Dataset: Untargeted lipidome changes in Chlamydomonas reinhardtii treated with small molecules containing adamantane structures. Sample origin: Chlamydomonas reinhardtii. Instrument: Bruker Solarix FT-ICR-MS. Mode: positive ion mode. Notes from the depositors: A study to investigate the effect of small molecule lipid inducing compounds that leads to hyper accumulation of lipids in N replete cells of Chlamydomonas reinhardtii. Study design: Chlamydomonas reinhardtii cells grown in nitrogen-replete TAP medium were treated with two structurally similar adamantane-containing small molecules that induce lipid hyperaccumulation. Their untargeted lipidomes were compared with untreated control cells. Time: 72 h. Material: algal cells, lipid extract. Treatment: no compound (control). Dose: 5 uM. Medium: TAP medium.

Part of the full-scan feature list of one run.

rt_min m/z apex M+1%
21.79 585.429 9.0e6 -
21.80 790.506 3.9e7 -
21.81 764.488 2.5e8 28
21.81 1510.965 1.6e8 98
21.81 1510.520 4.6e7 94
21.81 765.404 4.4e7 -
21.81 755.394 1.7e7 86
21.81 254.842 1.1e7 31
21.82 764.452 1.8e8 43
21.82 382.236 5.8e7 49
21.82 1510.719 3.9e7 93
21.82 382.254 3.5e7 -
21.82 382.248 3.0e7 45
21.82 2258.241 1.3e7 69
21.82 254.847 1.2e7 -
21.82 382.279 1.2e7 30
21.83 382.263 1.1e7 -
21.83 1536.981 1.1e7 93
21.83 254.839 9.1e6 37
21.83 790.458 8.8e6 61
21.83 254.831 8.5e6 51
21.84 790.530 1.1e7 -
21.85 764.314 9.4e6 42
21.87 764.516 1.5e8 -
21.89 791.511 1.2e7 24
21.92 1580.956 2.0e7 93
21.93 834.437 2.7e7 52
21.95 834.468 4.4e7 51
21.95 834.518 3.9e7 47
21.95 834.384 2.4e7 47
21.95 417.233 1.2e7 43
21.99 790.503 2.3e7 -
22.06 954.585 1.1e7 59
22.08 767.465 1.3e7 -
22.08 954.548 9.0e6 68
22.12 766.486 6.4e7 49
22.12 383.260 8.6e6 44
22.13 766.416 3.9e7 46
22.13 1514.989 2.6e7 95
22.13 383.242 1.9e7 40
22.14 767.532 2.6e7 27
22.14 1514.901 1.9e7 -
22.14 1514.545 1.1e7 92
22.15 1516.908 9.6e6 35
22.18 798.533 1.1e7 55
22.21 1508.954 1.6e7 89
22.22 1509.868 8.8e6 -
22.25 760.452 1.7e7 46
22.25 1502.919 1.7e7 87
22.25 760.495 1.4e7 44
22.25 760.383 1.1e7 47
22.36 726.492 1.0e7 59
22.41 930.587 9.6e7 55
22.41 930.422 5.2e7 55
22.41 465.262 2.6e7 52
22.42 930.494 7.2e7 53
22.42 465.281 1.3e7 47
22.43 1679.045 1.3e7 102
22.43 904.545 1.1e7 -
22.43 465.296 8.7e6 46
22.44 910.413 1.2e7 49
22.45 726.485 2.1e7 -
22.45 903.505 1.7e7 50
22.46 792.541 2.0e7 54
22.46 910.487 1.8e7 -
22.46 792.514 1.6e7 56
22.47 792.472 9.3e6 59
22.49 903.450 1.1e7 -
22.49 792.422 9.2e6 46
22.50 1541.003 8.9e6 90
22.52 903.542 1.8e7 -
22.52 726.451 9.3e6 48
22.53 726.514 5.4e7 52
22.56 766.488 1.0e8 47
22.56 766.533 8.4e7 50
22.56 1514.994 5.6e7 93
22.56 1655.958 2.5e7 118
22.56 1656.837 1.3e7 80
22.56 726.412 1.3e7 48
22.57 766.416 5.2e7 45
22.57 383.243 2.9e7 39
22.57 1514.812 1.4e7 99
22.57 1514.543 1.1e7 96
22.59 383.261 1.5e7 40
22.60 1655.833 1.2e7 -
22.61 907.282 8.9e6 78
22.62 907.405 7.0e7 71
22.62 453.735 1.3e7 62
22.65 726.482 2.2e7 48
22.66 726.452 9.9e6 -
22.71 752.508 3.4e7 45
22.72 752.533 3.3e7 49
22.72 752.419 1.8e7 49
22.72 376.243 8.1e6 45
22.73 907.498 9.7e7 74
22.78 909.501 3.7e7 -
22.78 1658.967 2.6e7 80
22.81 1518.851 9.0e6 97
22.82 768.431 3.8e7 45
22.82 1519.016 2.6e7 93
22.82 384.250 2.0e7 40
22.82 769.481 1.4e7 29
22.83 768.505 6.7e7 49
22.84 768.546 6.6e7 49
22.84 939.521 1.2e7 73
22.84 384.269 8.5e6 44
22.87 762.468 9.3e6 44
22.88 939.482 8.1e6 -
22.90 1651.934 1.5e7 119
22.91 907.339 5.0e7 74
22.91 453.718 2.3e7 68
22.91 1813.823 1.0e7 141
22.91 453.749 1.0e7 -
22.92 907.462 9.9e7 64
22.93 1814.954 1.6e7 90
22.97 910.467 1.2e7 -
23.00 1718.976 1.1e7 123
23.05 812.537 6.1e7 46
23.06 812.408 2.9e7 43
23.06 406.243 1.3e7 38
23.08 932.509 9.4e7 51
23.08 466.289 1.8e7 45
23.08 1727.066 1.2e7 100
23.10 932.438 5.9e7 55
23.10 466.270 3.0e7 51
23.10 812.458 2.6e7 43
23.11 932.603 1.2e8 60
23.11 466.304 1.2e7 37
23.12 813.514 1.7e7 -
23.15 838.549 1.7e7 48
23.16 728.530 3.9e7 47
23.17 794.560 1.2e7 55
23.20 838.501 1.3e7 43
23.20 794.533 1.2e7 -
23.20 776.540 1.0e7 45
23.21 903.542 1.2e7 -
23.21 776.587 1.1e7 49
23.22 728.478 2.2e7 53
23.23 728.502 3.3e7 49
23.23 728.428 1.7e7 49
23.23 903.507 9.4e6 -
23.25 776.561 9.1e6 52
23.25 919.535 8.8e6 58
23.26 702.516 8.1e6 48
23.38 754.436 7.9e7 56
23.39 377.252 6.1e7 52
23.39 251.509 8.9e6 -
23.41 756.531 2.4e7 26
23.41 958.621 1.2e7 57
23.41 377.774 1.0e7 -
23.42 754.397 3.4e7 -
23.42 251.520 1.3e7 28
23.42 251.526 1.2e7 -
23.43 812.578 1.7e7 54
23.44 754.488 2.4e8 41
23.44 754.549 1.5e8 51
23.45 377.265 4.1e7 41
23.45 385.257 1.4e7 45
23.46 770.524 4.5e7 -
23.46 770.498 4.0e7 48
23.46 771.544 3.1e7 28
23.46 770.445 2.1e7 46
23.46 755.391 1.8e7 31
23.46 1607.045 1.5e7 103
23.46 770.394 8.3e6 54
23.47 754.522 2.6e8 -
23.47 770.566 3.7e7 48
23.47 854.549 2.2e7 54
23.47 1523.043 1.7e7 93
23.47 854.477 1.6e7 -
23.47 1729.908 1.0e7 121
23.52 871.403 8.2e6 59
23.53 755.527 8.8e7 -
23.53 1646.488 2.0e7 113
23.53 871.472 1.8e7 58
23.53 377.297 9.8e6 33
23.53 871.520 8.7e6 73
23.54 764.531 8.2e6 46
23.55 871.553 2.5e7 55
23.55 1646.015 2.4e7 -
23.55 1649.787 1.2e7 44
23.55 1785.784 9.2e6 145
23.56 764.508 9.1e6 46
23.58 1647.019 1.6e8 121
23.58 1639.975 3.3e7 116
23.58 1646.757 2.7e7 -
23.58 1788.781 9.0e6 -
23.58 1785.620 8.9e6 138
23.62 1786.599 1.1e7 -
23.63 1787.867 2.6e7 -
23.65 1811.935 1.0e7 60
23.66 934.621 8.9e7 52
23.67 893.523 1.3e8 73
23.67 934.526 7.3e7 52
23.67 467.277 2.1e7 53
23.67 467.296 1.4e7 46
23.68 934.452 4.0e7 56
23.68 892.517 1.3e7 -
23.71 934.567 3.6e7 55
23.75 885.533 1.5e7 -
23.75 1087.535 8.9e6 -
23.79 886.537 8.7e6 37
23.82 1642.991 1.6e7 72
23.86 1777.993 8.3e6 125
23.92 893.488 1.6e8 58
23.92 885.501 1.0e7 -
23.92 885.440 9.8e6 -
23.94 1788.691 1.5e7 48
23.95 893.433 1.8e8 63
23.95 446.748 3.3e7 63
23.95 892.485 1.9e7 -
23.95 1785.687 1.8e7 133
23.95 1785.362 1.6e7 135
23.96 893.366 8.4e7 67
23.96 1785.988 6.6e7 142
23.96 446.730 5.2e7 66
23.96 892.421 1.9e7 -
23.96 446.760 1.7e7 52
23.96 1784.977 1.1e7 -
23.96 892.357 9.4e6 -
23.96 297.831 8.1e6 59
23.97 895.491 4.5e7 41
23.98 1556.679 8.1e6 -
24.03 1554.440 1.3e7 -
24.04 1554.909 6.1e7 -
24.06 895.527 4.1e7 36
24.06 1555.446 2.1e7 88
24.07 1555.914 1.1e8 -
24.09 704.497 1.0e7 50
24.10 1556.917 1.1e8 65
24.12 773.583 1.4e7 -
24.12 1555.674 1.0e7 96
24.13 1648.024 3.4e7 -
24.13 1597.005 2.1e7 116
24.14 730.509 2.4e7 47
24.14 1648.712 1.3e7 -
24.15 1527.085 1.2e7 92
24.16 730.548 6.4e7 49
24.16 1623.019 2.8e7 118
24.16 772.512 2.2e7 45
24.16 663.441 2.0e7 41
24.16 772.460 1.7e7 48
24.16 1648.497 1.0e7 104
24.17 772.554 4.4e7 46
24.17 386.265 8.2e6 47
24.18 1649.032 8.0e7 101
24.18 704.503 1.5e7 55
24.19 730.442 1.2e7 47
24.19 869.537 1.1e7 60
24.19 1632.980 1.0e7 115
24.20 730.528 2.6e7 45
24.20 1649.801 1.7e7 71
24.21 917.558 8.4e6 -
24.23 910.625 1.6e7 50
24.23 910.534 1.2e7 50
24.24 730.488 1.6e7 50
24.28 758.550 3.1e7 24
24.28 252.180 1.0e7 55
24.29 756.450 6.6e7 -
24.30 936.641 2.0e8 56
24.30 936.469 7.8e7 55
24.30 814.594 1.8e7 56
24.30 938.588 1.4e7 -
24.30 234.156 9.9e6 -
24.31 936.553 2.5e8 44
24.31 468.308 4.1e7 44
24.33 468.287 7.9e7 47
24.33 757.452 3.9e7 -
24.33 468.359 1.6e7 8
24.33 252.210 1.1e7 -
24.34 871.546 1.0e8 58
24.34 312.203 1.4e7 43
24.34 1418.968 8.5e6 94
24.35 938.646 4.1e7 25
24.35 1855.206 3.1e7 115
24.35 1659.086 1.7e7 97
24.36 937.624 1.0e8 -
24.36 937.388 2.8e7 -
24.37 757.571 8.9e7 30
24.37 758.454 1.0e7 -
24.38 814.544 1.3e7 55
24.39 936.612 3.6e8 -
24.39 468.320 4.4e7 6
24.39 378.760 4.1e7 -
24.39 468.822 1.2e7 -
24.39 938.385 8.4e6 22
24.40 189.138 9.8e6 -
24.40 379.261 8.7e6 -
24.41 936.390 4.8e7 -
24.41 468.266 1.2e7 -
24.43 378.277 1.2e8 25
24.43 252.188 2.2e7 46
24.43 189.142 1.6e7 -
24.44 756.519 7.3e8 -
24.44 757.508 1.9e8 20
24.44 757.546 1.5e8 -
24.44 378.260 7.0e7 -
24.44 378.312 2.2e7 -
24.44 252.196 1.9e7 23
24.45 756.566 1.8e8 -
24.45 252.175 8.1e6 61
24.46 1512.083 2.2e7 100
24.47 704.483 4.7e7 43
24.47 378.302 4.0e7 -
24.47 252.205 2.0e7 -
24.47 704.385 1.5e7 46
24.49 756.403 4.7e7 -
24.49 1460.048 1.7e7 100
24.49 352.247 1.2e7 41
24.50 871.341 5.3e7 -
24.50 740.490 2.3e7 37
24.50 1461.008 1.6e7 55
24.50 252.192 1.2e7 -
24.50 435.730 1.1e7 70
24.50 1408.038 8.3e6 -
24.50 189.148 8.1e6 -
24.51 1479.978 8.3e6 89
24.53 435.808 2.0e7 -
24.53 893.502 1.2e7 -
24.54 740.452 1.5e7 46
24.54 1611.019 1.3e7 103
24.54 217.885 1.0e7 -
24.54 189.138 9.0e6 -
24.54 378.246 8.9e6 -
24.55 871.526 5.2e8 29
24.55 1627.073 1.3e7 117
24.55 290.509 1.3e7 -
24.55 290.548 8.1e6 -
24.57 874.547 1.4e7 -
24.57 378.285 1.0e7 38
24.58 217.890 1.7e7 -
24.58 1744.852 8.4e6 -
24.59 704.534 7.1e7 44
24.59 704.435 1.4e7 46
24.60 740.512 1.6e7 47
24.61 290.532 1.0e7 -
24.61 1745.964 8.4e6 -
24.63 1533.951 1.1e7 -
24.66 871.644 1.2e7 46
24.68 1741.930 9.8e7 115
24.69 871.538 1.5e8 -
24.69 871.024 1.2e7 49
24.69 290.525 1.1e7 -
24.71 873.553 3.8e7 29
24.75 1742.885 1.1e8 -
24.75 1741.911 9.2e7 -
24.76 435.798 5.3e7 -
24.76 1535.946 8.2e6 40
24.77 435.749 7.8e7 -
24.77 290.518 1.8e7 -
24.77 436.284 9.5e6 -
24.77 217.886 8.4e6 -
24.79 1742.472 5.3e7 66
24.80 871.489 8.1e8 -
24.80 1742.067 1.4e8 -
24.80 1744.071 1.3e8 47
24.80 435.769 1.2e8 -
24.80 870.913 3.4e7 50
24.80 1741.233 1.8e7 -
24.80 436.749 1.7e7 -
24.80 1742.278 1.6e7 -
24.80 871.059 1.1e7 71
24.81 873.561 4.3e7 23
24.81 1533.926 1.4e7 107
24.81 436.295 1.1e7 -
24.82 1741.702 7.4e7 128
24.82 290.538 2.2e7 -
24.82 870.977 1.5e7 60
24.84 871.555 1.9e8 -
24.84 1743.071 1.9e8 -
24.84 871.346 6.7e7 59
24.84 1741.468 4.5e7 -
24.84 290.526 2.3e7 43
24.84 871.221 1.3e7 56
24.85 872.477 2.9e8 25
24.85 436.249 5.9e7 -
24.85 436.266 5.7e7 -
24.85 435.792 3.3e7 -
24.85 873.524 3.1e7 -
24.85 436.766 1.3e7 -
24.85 290.850 1.2e7 26
24.85 218.140 9.8e6 -
24.86 290.842 8.2e6 -
24.87 872.408 6.7e7 32
24.89 435.740 8.1e6 43
24.90 873.548 3.4e7 28
24.98 938.554 9.5e6 55
25.00 871.405 8.2e7 -
25.00 706.549 7.3e7 45
25.01 871.532 3.5e8 -
25.01 435.811 1.8e7 28
25.01 290.551 9.8e6 -
25.02 873.558 3.9e7 -
25.02 758.576 3.4e7 -
25.02 435.779 3.0e7 45
25.09 706.519 5.8e7 44
25.10 706.451 2.8e7 47
25.11 353.254 1.7e7 48
25.15 733.542 4.4e7 -
25.15 706.495 4.3e7 49
